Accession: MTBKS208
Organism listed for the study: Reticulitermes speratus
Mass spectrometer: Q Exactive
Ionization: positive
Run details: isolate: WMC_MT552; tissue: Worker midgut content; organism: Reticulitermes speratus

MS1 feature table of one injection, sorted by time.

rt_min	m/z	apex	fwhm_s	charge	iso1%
15.89	227.2005	2.4e4	57	-	-
15.89	441.8883	2.2e4	50	-	-
15.92	399.3217	1.1e5	10	1	22
15.92	355.3682	3.9e4	13	-	-
15.92	672.5261	3.7e4	32	-	-
15.92	761.2211	3.1e4	103	-	-
15.92	421.3036	2.4e4	8	-	-
15.98	309.1643	2.2e4	58	-	-
16.00	555.3540	2.5e4	6	-	-
16.03	355.3319	2.3e4	11	-	-
16.03	350.3265	2.3e4	26	-	-
16.03	687.2020	2.2e4	35	-	-
16.06	628.4998	6.5e4	10	-	-
16.06	414.1733	2.7e4	42	-	-
16.06	960.5947	2.3e4	28	-	-
16.08	676.2976	3.0e4	53	-	-
16.08	338.0090	2.3e4	57	-	-
16.08	274.0178	2.2e4	141	-	-
16.11	350.8925	2.4e4	68	-	-
16.11	516.3685	2.2e4	26	-	-
16.11	300.0243	2.1e4	11	-	-
16.14	304.2301	4.5e4	296	-	-
16.14	513.8418	2.2e4	13	-	-
16.17	350.0602	5.1e4	23	-	-
16.17	327.9533	2.5e4	34	-	-
16.19	428.3736	1.0e5	12	1	24
16.19	409.3788	4.4e4	9	-	-
16.19	430.3893	3.7e4	16	-	-
16.22	681.2536	2.4e4	13	-	-
16.25	585.4768	3.1e4	12	-	-
16.27	401.7635	2.8e4	68	-	-
16.27	512.3311	2.4e4	27	-	-
16.27	300.2900	2.2e4	13	-	-
16.30	251.0370	2.4e4	59	-	-
16.30	328.2846	2.4e4	32	-	-
16.30	452.8725	2.4e4	44	-	-
16.30	316.9396	2.1e4	16	-	-
16.33	359.9469	2.3e4	46	-	-
16.36	284.3312	7.3e4	17	-	-
16.43	390.3132	7.9e4	9	-	-
16.46	540.4474	9.2e4	16	1	40
16.46	421.3789	6.6e4	10	1	35
16.46	513.8425	2.3e4	17	-	-
16.49	434.3631	3.4e4	10	-	-
16.49	345.9400	2.8e4	53	-	-
16.49	299.2580	2.2e4	36	-	-
16.51	675.2617	1.1e5	8	1	31
16.51	276.1209	2.4e4	109	-	-
16.54	651.4429	7.1e4	31	1	28
16.54	697.3633	6.6e4	8	-	-
16.54	659.2890	5.0e4	7	-	-
16.54	266.1228	2.2e4	69	-	-
16.57	682.3640	7.5e4	8	1	36
16.57	377.0186	2.9e4	92	-	-
16.57	371.3157	2.4e4	74	-	-
16.57	385.2199	2.2e4	18	-	-
16.60	584.4735	6.3e4	34	-	-
16.60	441.8890	2.4e4	21	-	-
16.63	335.2221	3.3e4	6	-	-
16.63	419.2947	3.2e4	6	-	-
16.65	496.4212	1.2e5	13	1	35
16.65	443.2694	3.9e4	8	-	-
16.65	414.1729	2.4e4	49	-	-
16.65	320.2067	2.4e4	157	-	-
16.68	317.1496	1.1e5	2192	-	-
16.68	355.1056	2.8e4	125	-	-
16.70	304.2648	4.0e4	16	-	-
16.70	716.5519	2.8e4	6	-	-
16.70	354.8796	2.5e4	23	-	-
16.73	314.3416	5.2e4	15	-	-
16.73	491.2921	3.0e4	8	-	-
16.73	357.8774	2.8e4	25	-	-
16.76	354.3367	6.4e4	12	-	-
16.76	508.3192	2.9e4	8	-	-
16.76	434.8525	2.3e4	15	-	-
16.78	692.4508	2.6e4	22	-	-
16.78	658.4374	2.6e4	11	-	-
16.81	270.2791	5.2e4	39	-	-
16.84	320.9443	2.2e4	11	-	-
16.87	452.3947	1.1e5	16	1	34
16.87	361.9936	2.9e4	95	-	-
16.91	476.3067	2.6e4	95	-	-
16.91	264.9607	2.3e4	9	-	-
16.94	702.5363	2.5e4	30	-	-
16.94	414.2696	2.4e4	58	-	-
16.96	394.3315	2.8e4	10	-	-
16.96	401.7635	2.3e4	23	-	-
16.99	452.3220	2.2e4	17	-	-
16.99	281.2474	2.1e4	38	-	-
17.01	687.2016	2.4e4	49	-	-
17.01	289.0627	2.4e4	109	-	-
17.01	318.9437	2.3e4	19	-	-
17.04	352.3210	2.7e4	12	-	-
17.04	513.8421	2.7e4	14	-	-
17.04	244.1907	2.7e4	75	-	-
17.07	423.4309	4.0e4	8	-	-
17.09	491.3609	5.4e4	11	-	-
17.09	833.2413	2.8e4	226	-	-
17.09	565.3627	2.2e4	100	-	-
17.13	475.3872	1.2e5	11	1	39
17.13	834.2399	2.7e4	144	-	-
17.13	346.9843	2.4e4	54	-	-
17.16	761.2210	2.6e4	38	-	-
17.16	274.2739	2.5e4	39	-	-
17.16	437.3242	2.3e4	18	-	-
17.19	386.2536	2.3e4	46	-	-
17.19	249.2061	2.1e4	60	-	-
17.22	425.3374	6.9e4	11	-	-
17.22	335.0327	2.7e4	45	-	-
17.29	584.4734	2.9e4	7	-	-
17.31	245.1747	2.2e4	39	-	-
17.34	460.3998	1.1e5	12	1	30
17.34	336.3261	3.3e4	8	-	-
17.34	357.2358	3.3e4	34	-	-
17.39	794.3253	2.8e4	24	-	-
17.39	309.1640	2.4e4	10	-	-
17.42	222.1125	3.5e4	10	-	-
17.42	354.8797	2.3e4	13	-	-
17.45	408.3683	9.0e4	15	1	18
17.45	540.4473	2.9e4	13	-	-
17.45	681.2536	2.2e4	17	-	-
17.47	441.8884	2.4e4	39	-	-
17.47	387.9518	2.2e4	36	-	-
17.50	480.2342	2.5e4	43	-	-
17.56	554.1762	7.5e4	17	-	-
17.56	555.1771	4.5e4	12	-	-
17.58	556.1738	3.7e4	10	-	-
17.58	414.1732	2.2e4	22	-	-
17.63	323.9317	2.5e4	29	-	-
17.63	784.4904	2.2e4	22	-	-
17.66	399.3946	4.9e4	10	-	-
17.66	304.2665	4.4e4	28	-	-
17.66	222.1700	2.3e4	12	-	-
17.69	376.3186	1.2e5	10	1	31
17.69	364.3422	3.5e4	12	-	-
17.69	380.9485	2.7e4	85	-	-
17.69	319.2996	2.4e4	7	-	-
17.69	382.8383	2.3e4	21	-	-
17.72	350.8924	2.6e4	19	-	-
17.75	454.3892	3.5e4	15	-	-
17.79	474.1357	2.5e4	127	-	-
17.79	239.1430	2.4e4	52	-	-
17.82	496.3849	8.5e4	13	1	32
17.82	323.9570	2.8e4	15	-	-
17.82	392.9938	2.6e4	109	-	-
17.82	241.2160	2.3e4	17	-	-
17.85	362.9909	1.1e5	39	-	-
17.85	501.3401	8.3e4	15	-	-
17.85	587.3552	4.1e4	11	-	-
17.85	316.9866	3.4e4	22	-	-
17.88	464.1443	4.9e4	70	-	-
17.88	423.2308	4.4e4	9	-	-
17.88	687.2021	3.3e4	21	-	-
17.88	348.0707	2.6e4	81	-	-
17.91	407.2581	1.2e5	9	-	-
17.91	320.2348	8.2e4	11	-	-
17.91	444.3629	7.5e4	9	-	-
17.91	434.2190	6.5e4	9	-	-
17.91	426.2892	6.5e4	11	-	-
17.91	282.2924	6.2e4	9	-	-
17.91	455.3059	5.9e4	9	-	-
17.91	832.2408	3.8e4	116	1	84
17.91	384.2041	3.8e4	7	-	-
17.91	297.2422	2.5e4	18	-	-
17.91	227.2006	2.2e4	43	-	-
17.94	382.2037	1.2e5	11	-	-
17.94	247.2420	1.2e5	11	-	-
17.94	423.2752	1.1e5	28	-	-
17.94	395.3633	6.8e4	9	-	-
17.94	381.2071	5.7e4	7	-	-
17.94	494.2501	5.5e4	31	-	-
17.94	509.2416	5.4e4	11	-	-
17.94	402.3161	5.0e4	11	-	-
17.94	393.0656	5.0e4	24	-	-
17.94	445.1205	4.9e4	23	-	-
17.94	410.2456	4.9e4	9	-	-
17.94	458.3059	4.8e4	11	-	-
17.94	472.3579	4.7e4	11	-	-
17.94	872.5434	4.7e4	16	-	-
17.94	656.3901	3.4e4	39	-	-
17.94	449.4105	3.3e4	7	-	-
17.94	239.1279	3.1e4	16	-	-
17.94	235.1904	3.1e4	15	-	-
17.94	421.3787	2.8e4	20	-	-
17.94	271.1439	2.6e4	62	-	-
17.94	283.2252	2.5e4	26	-	-
17.94	265.0079	2.5e4	38	-	-
17.94	251.0468	2.3e4	221	-	-
17.94	338.0088	2.3e4	58	-	-
17.97	446.2913	4.2e4	24	-	-
17.97	225.1023	4.1e4	33	-	-
17.97	512.3308	3.1e4	34	-	-
17.97	226.0121	2.9e4	28	-	-
17.97	224.1519	2.3e4	11	-	-
18.00	653.4152	3.6e4	34	-	-
18.00	394.3527	2.5e4	19	-	-
18.00	289.2366	2.4e4	19	-	-
18.03	311.9458	2.8e4	99	-	-
18.03	761.2212	2.6e4	9	-	-
18.06	250.9558	2.3e4	11	-	-
